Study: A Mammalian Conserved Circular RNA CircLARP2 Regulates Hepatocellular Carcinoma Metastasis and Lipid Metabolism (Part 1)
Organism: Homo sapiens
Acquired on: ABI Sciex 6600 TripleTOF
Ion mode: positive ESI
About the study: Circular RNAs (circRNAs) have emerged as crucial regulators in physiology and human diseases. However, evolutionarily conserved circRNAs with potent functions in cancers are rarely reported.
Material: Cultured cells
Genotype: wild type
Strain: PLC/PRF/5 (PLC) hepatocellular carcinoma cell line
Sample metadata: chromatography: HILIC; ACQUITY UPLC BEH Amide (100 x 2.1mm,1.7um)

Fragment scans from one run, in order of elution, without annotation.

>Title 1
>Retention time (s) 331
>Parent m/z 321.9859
mass | RelativeIntensity
--- | ---
128.954 | 100
84.960 | 5
158.008 | 5
158.029 | 5

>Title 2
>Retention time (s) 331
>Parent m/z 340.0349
mass | RelativeIntensity
--- | ---
176.029 | 100
176.068 | 9
128.949 | 6
146.924 | 3
176.055 | 3

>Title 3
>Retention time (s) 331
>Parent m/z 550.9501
mass | RelativeIntensity
--- | ---
128.962 | 100
128.951 | 50
134.005 | 50
186.991 | 50
244.934 | 50
247.094 | 50
268.989 | 50
316.940 | 50
321.983 | 50
409.158 | 50
480.901 | 50

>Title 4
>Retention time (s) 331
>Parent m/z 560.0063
mass | RelativeIntensity
--- | ---
313.990 | 100
149.999 | 92
134.016 | 72
298.023 | 48
128.955 | 19
216.028 | 19
231.985 | 19
269.001 | 19
120.958 | 10
186.991 | 10
216.010 | 10
284.989 | 10
396.123 | 10

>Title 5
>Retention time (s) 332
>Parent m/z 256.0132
mass | RelativeIntensity
--- | ---
134.018 | 100
62.979 | 52
112.958 | 16
124.056 | 16
132.007 | 16
123.045 | 8
123.055 | 8
124.065 | 8
156.002 | 8

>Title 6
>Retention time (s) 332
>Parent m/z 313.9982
mass | RelativeIntensity
--- | ---
149.999 | 100
134.013 | 50

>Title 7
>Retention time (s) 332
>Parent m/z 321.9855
mass | RelativeIntensity
--- | ---
128.955 | 100
84.963 | 6
158.015 | 3

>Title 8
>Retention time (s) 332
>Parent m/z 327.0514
mass | RelativeIntensity
--- | ---
134.016 | 100

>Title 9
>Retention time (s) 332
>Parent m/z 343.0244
mass | RelativeIntensity
--- | ---
149.990 | 100
134.018 | 49
150.011 | 25
134.026 | 12

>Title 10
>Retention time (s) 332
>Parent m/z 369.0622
mass | RelativeIntensity
--- | ---
176.029 | 100
134.021 | 70
286.990 | 20
124.937 | 16
128.949 | 8
142.947 | 8
144.934 | 8
257.984 | 8
287.014 | 8
176.057 | 8
128.960 | 4
135.024 | 4
146.925 | 4
256.980 | 4

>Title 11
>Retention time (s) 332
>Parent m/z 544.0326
mass | RelativeIntensity
--- | ---
298.023 | 100
134.020 | 87
128.954 | 30
216.022 | 29
351.015 | 19
351.001 | 17
186.993 | 9
268.989 | 9
269.012 | 6
321.981 | 6
104.992 | 3
186.980 | 3
245.044 | 3
292.948 | 3
321.966 | 3
327.051 | 3
351.051 | 3
433.032 | 3

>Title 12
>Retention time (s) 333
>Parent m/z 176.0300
mass | RelativeIntensity
--- | ---
71.063 | 100

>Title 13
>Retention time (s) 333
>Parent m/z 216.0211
mass | RelativeIntensity
--- | ---
134.015 | 100
46.985 | 3
112.955 | 3

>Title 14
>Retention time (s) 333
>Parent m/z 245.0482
mass | RelativeIntensity
--- | ---
134.018 | 100
133.608 | 2

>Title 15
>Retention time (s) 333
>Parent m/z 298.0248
mass | RelativeIntensity
--- | ---
134.018 | 100
124.932 | 4
142.943 | 3

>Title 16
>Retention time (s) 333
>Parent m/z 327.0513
mass | RelativeIntensity
--- | ---
134.021 | 100

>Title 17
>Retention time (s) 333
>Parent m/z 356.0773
mass | RelativeIntensity
--- | ---
134.018 | 100

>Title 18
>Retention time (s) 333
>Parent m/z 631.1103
mass | RelativeIntensity
--- | ---
356.074 | 100
327.046 | 27
134.018 | 23
245.044 | 13
573.065 | 10
573.085 | 10
462.048 | 8
467.097 | 8
573.102 | 8
128.954 | 5
245.063 | 5
351.004 | 5
438.085 | 5
531.101 | 5
549.101 | 5
216.020 | 3
245.081 | 3
246.057 | 3
309.034 | 3
354.961 | 3
354.983 | 3
357.085 | 3

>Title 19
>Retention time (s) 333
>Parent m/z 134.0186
mass | RelativeIntensity
--- | ---
44.050 | 100
45.054 | 100
70.066 | 100
92.054 | 100

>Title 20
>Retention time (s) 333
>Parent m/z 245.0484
mass | RelativeIntensity
--- | ---
134.018 | 100
44.050 | 3

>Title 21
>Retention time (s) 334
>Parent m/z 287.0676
mass | RelativeIntensity
--- | ---
176.040 | 100
134.021 | 94
158.033 | 22
86.993 | 9
62.982 | 4
136.051 | 4
124.939 | 3
136.045 | 3
137.040 | 3
143.011 | 3
167.969 | 3

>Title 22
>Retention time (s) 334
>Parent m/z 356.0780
mass | RelativeIntensity
--- | ---
134.017 | 100

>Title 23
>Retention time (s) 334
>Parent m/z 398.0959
mass | RelativeIntensity
--- | ---
176.040 | 100
134.020 | 33
287.062 | 7

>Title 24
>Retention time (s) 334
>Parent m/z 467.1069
mass | RelativeIntensity
--- | ---
134.020 | 100
245.046 | 77
356.075 | 44
176.040 | 4

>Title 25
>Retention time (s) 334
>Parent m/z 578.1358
mass | RelativeIntensity
--- | ---
356.083 | 100
245.057 | 23
134.021 | 22
467.089 | 2
467.140 | 2

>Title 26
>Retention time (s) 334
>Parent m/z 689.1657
mass | RelativeIntensity
--- | ---
356.080 | 100
578.153 | 28
467.107 | 27
689.168 | 8
245.053 | 5
134.015 | 3

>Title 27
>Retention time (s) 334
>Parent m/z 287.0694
mass | RelativeIntensity
--- | ---
176.038 | 100
134.018 | 96
86.994 | 15
158.031 | 15
136.048 | 3
143.009 | 2

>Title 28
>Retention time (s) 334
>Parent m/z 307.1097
mass | RelativeIntensity
--- | ---
176.038 | 100
134.020 | 88
158.034 | 18
86.991 | 14
136.046 | 8
62.984 | 3
143.002 | 3
154.069 | 3

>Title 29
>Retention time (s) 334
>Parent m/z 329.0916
mass | RelativeIntensity
--- | ---
176.040 | 100
134.016 | 75
158.025 | 14
86.991 | 6
62.985 | 3
174.010 | 2

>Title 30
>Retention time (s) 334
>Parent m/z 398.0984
mass | RelativeIntensity
--- | ---
176.044 | 100
134.018 | 26
287.066 | 6
158.029 | 4

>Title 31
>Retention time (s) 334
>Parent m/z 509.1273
mass | RelativeIntensity
--- | ---
287.073 | 100
176.040 | 51
398.095 | 50
134.020 | 14
329.082 | 5
329.098 | 5
356.077 | 5
134.031 | 3
158.031 | 3
245.044 | 3
285.036 | 3
356.059 | 3
356.090 | 3

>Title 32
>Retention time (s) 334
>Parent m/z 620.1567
mass | RelativeIntensity
--- | ---
398.092 | 100
287.073 | 38
356.090 | 18
509.111 | 11
176.040 | 6
245.046 | 6
509.140 | 6
509.171 | 6
356.106 | 6
134.012 | 4
176.029 | 4
329.082 | 4
482.134 | 4
154.053 | 2
170.025 | 2
171.038 | 2
245.066 | 2
286.188 | 2
347.058 | 2
409.989 | 2
435.040 | 2
467.140 | 2

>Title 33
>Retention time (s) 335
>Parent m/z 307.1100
mass | RelativeIntensity
--- | ---
176.042 | 100
134.016 | 93
158.029 | 17
86.991 | 11
136.049 | 6
132.076 | 4
143.005 | 4
62.983 | 3
154.056 | 2

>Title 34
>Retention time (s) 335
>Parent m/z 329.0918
mass | RelativeIntensity
--- | ---
176.036 | 100
134.020 | 53
158.029 | 10
86.990 | 5
62.981 | 2

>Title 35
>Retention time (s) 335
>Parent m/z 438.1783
mass | RelativeIntensity
--- | ---
176.040 | 100
134.021 | 7
198.021 | 3
309.052 | 2
154.060 | 2

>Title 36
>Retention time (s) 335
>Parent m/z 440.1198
mass | RelativeIntensity
--- | ---
176.040 | 100
329.095 | 32
134.013 | 9
287.061 | 4
158.027 | 2
177.050 | 2
178.043 | 2
285.041 | 2

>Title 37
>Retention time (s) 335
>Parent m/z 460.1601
mass | RelativeIntensity
--- | ---
176.042 | 100
329.092 | 46
311.081 | 4
134.023 | 2

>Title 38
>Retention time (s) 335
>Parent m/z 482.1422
mass | RelativeIntensity
--- | ---
329.092 | 100
176.042 | 68
134.018 | 5
311.086 | 4
287.068 | 2
158.030 | 2

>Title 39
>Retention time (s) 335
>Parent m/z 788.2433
mass | RelativeIntensity
--- | ---
482.147 | 100
788.248 | 17
329.087 | 13
635.201 | 12

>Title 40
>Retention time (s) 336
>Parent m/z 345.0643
mass | RelativeIntensity
--- | ---
192.013 | 100
132.078 | 60
90.056 | 32
149.994 | 21
176.040 | 17
192.104 | 17
134.015 | 12
86.993 | 4
128.944 | 4
158.029 | 4
174.004 | 4

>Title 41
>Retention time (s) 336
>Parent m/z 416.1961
mass | RelativeIntensity
--- | ---
154.056 | 100
136.048 | 39

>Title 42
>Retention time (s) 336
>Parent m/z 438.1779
mass | RelativeIntensity
--- | ---
176.042 | 100
134.013 | 5
154.067 | 2

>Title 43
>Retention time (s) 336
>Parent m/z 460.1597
mass | RelativeIntensity
--- | ---
176.040 | 100
329.092 | 48
134.016 | 4
287.059 | 2

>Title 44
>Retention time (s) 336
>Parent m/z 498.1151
mass | RelativeIntensity
--- | ---
192.009 | 100
345.064 | 52
329.090 | 49
176.042 | 39
149.990 | 6
174.006 | 4

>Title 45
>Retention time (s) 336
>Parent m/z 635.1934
mass | RelativeIntensity
--- | ---
329.095 | 100
482.147 | 97
176.038 | 10
635.194 | 5

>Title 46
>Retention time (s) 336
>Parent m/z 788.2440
mass | RelativeIntensity
--- | ---
482.143 | 100
788.252 | 9
635.191 | 8
329.092 | 7

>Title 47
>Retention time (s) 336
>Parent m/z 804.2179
mass | RelativeIntensity
--- | ---
498.118 | 100
482.140 | 62
345.069 | 31
635.183 | 24
329.090 | 16
651.192 | 13
192.017 | 7
788.256 | 3

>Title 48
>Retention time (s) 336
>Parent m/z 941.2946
mass | RelativeIntensity
--- | ---
635.198 | 100
941.305 | 41
788.244 | 15
482.150 | 11
329.085 | 6

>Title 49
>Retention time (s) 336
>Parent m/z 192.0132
mass | RelativeIntensity
--- | ---
147.097 | 100

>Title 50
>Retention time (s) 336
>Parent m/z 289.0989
mass | RelativeIntensity
--- | ---
134.020 | 100
176.040 | 50
136.015 | 25
158.117 | 25
178.050 | 25

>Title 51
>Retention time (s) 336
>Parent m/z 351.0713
mass | RelativeIntensity
--- | ---
198.017 | 100
128.947 | 52
104.991 | 31
132.002 | 31
136.054 | 31
176.033 | 31
86.990 | 21
132.013 | 21
134.013 | 21
156.006 | 21
112.955 | 10
136.038 | 10
154.049 | 10
154.063 | 10
159.027 | 10
186.985 | 10

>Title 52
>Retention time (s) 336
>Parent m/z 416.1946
mass | RelativeIntensity
--- | ---
154.056 | 100
136.049 | 43

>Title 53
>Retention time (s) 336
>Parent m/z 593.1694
mass | RelativeIntensity
--- | ---
329.082 | 100
482.131 | 75
482.162 | 45
176.049 | 17
440.126 | 17
154.058 | 8
330.080 | 8
420.071 | 8
440.111 | 8
136.046 | 4
287.068 | 4
330.095 | 4
331.102 | 4
393.016 | 4
420.045 | 4
440.149 | 4
483.147 | 4
531.068 | 4
531.117 | 4

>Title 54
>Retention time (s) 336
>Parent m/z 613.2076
mass | RelativeIntensity
--- | ---
482.156 | 100
329.097 | 61
285.126 | 38
154.058 | 35
286.136 | 14
176.040 | 11
416.186 | 11
416.206 | 11
132.079 | 8
416.229 | 8
417.199 | 8
417.222 | 8
438.185 | 8
460.129 | 8
136.053 | 6
263.153 | 6
307.101 | 6
462.100 | 6
464.132 | 6
132.065 | 3
134.018 | 3
286.105 | 3

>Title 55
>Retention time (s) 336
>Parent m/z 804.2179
mass | RelativeIntensity
--- | ---
498.118 | 100
482.147 | 78
345.053 | 31
635.173 | 27
345.074 | 22
635.194 | 22
804.212 | 22
635.216 | 17
651.145 | 17
651.170 | 17
192.007 | 11
329.085 | 11
613.190 | 11
651.192 | 11
154.046 | 6
285.115 | 6
329.105 | 6
438.170 | 6
541.102 | 6
593.149 | 6
613.214 | 6

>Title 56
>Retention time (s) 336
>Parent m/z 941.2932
mass | RelativeIntensity
--- | ---
635.194 | 100
941.305 | 37
788.240 | 14
482.144 | 9
329.092 | 2

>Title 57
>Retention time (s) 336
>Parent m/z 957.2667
mass | RelativeIntensity
--- | ---
651.167 | 100
957.276 | 60
635.191 | 46
788.221 | 22
345.069 | 19
804.256 | 14
482.137 | 11
498.109 | 7
329.095 | 6
941.283 | 4
329.110 | 3
345.087 | 3
482.104 | 3
482.190 | 3
498.081 | 3
649.139 | 3
915.240 | 3
915.270 | 3
804.280 | 3

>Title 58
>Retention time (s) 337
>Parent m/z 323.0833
mass | RelativeIntensity
--- | ---
136.051 | 100
192.013 | 32
149.995 | 19
154.056 | 13
102.960 | 6
149.985 | 6
192.104 | 6

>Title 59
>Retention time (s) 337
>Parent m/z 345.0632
mass | RelativeIntensity
--- | ---
192.011 | 100
176.040 | 27
149.982 | 13
134.018 | 9
149.995 | 9
150.007 | 9
104.985 | 4
132.070 | 4
134.008 | 4
158.018 | 4
158.032 | 4
173.993 | 4
191.989 | 4

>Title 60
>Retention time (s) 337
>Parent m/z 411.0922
mass | RelativeIntensity
--- | ---
176.040 | 100
134.021 | 19
329.085 | 19
164.928 | 9
128.944 | 5
177.045 | 5
287.075 | 5

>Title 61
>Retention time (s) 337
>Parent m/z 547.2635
mass | RelativeIntensity
--- | ---
154.055 | 100
285.131 | 38
136.051 | 9
329.080 | 7
128.957 | 4
132.079 | 4
176.029 | 2
307.118 | 2
329.059 | 2
416.189 | 2
436.037 | 2
436.055 | 2

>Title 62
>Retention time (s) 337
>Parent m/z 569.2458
mass | RelativeIntensity
--- | ---
307.113 | 100
176.036 | 89
154.053 | 17
329.085 | 17
289.091 | 12
136.043 | 8
460.153 | 8
482.150 | 8
263.133 | 4
285.136 | 4
287.068 | 4
308.348 | 4
329.120 | 4

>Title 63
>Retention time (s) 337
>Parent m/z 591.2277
mass | RelativeIntensity
--- | ---
329.090 | 100
176.038 | 8
462.094 | 8
154.062 | 5
351.070 | 5
398.089 | 5
482.137 | 5
136.046 | 3
154.051 | 3
287.059 | 3
287.068 | 3
307.108 | 3
327.051 | 3
351.054 | 3
369.056 | 3
440.102 | 3
444.073 | 3
460.159 | 3
460.178 | 3
462.057 | 3
462.124 | 3
482.119 | 3
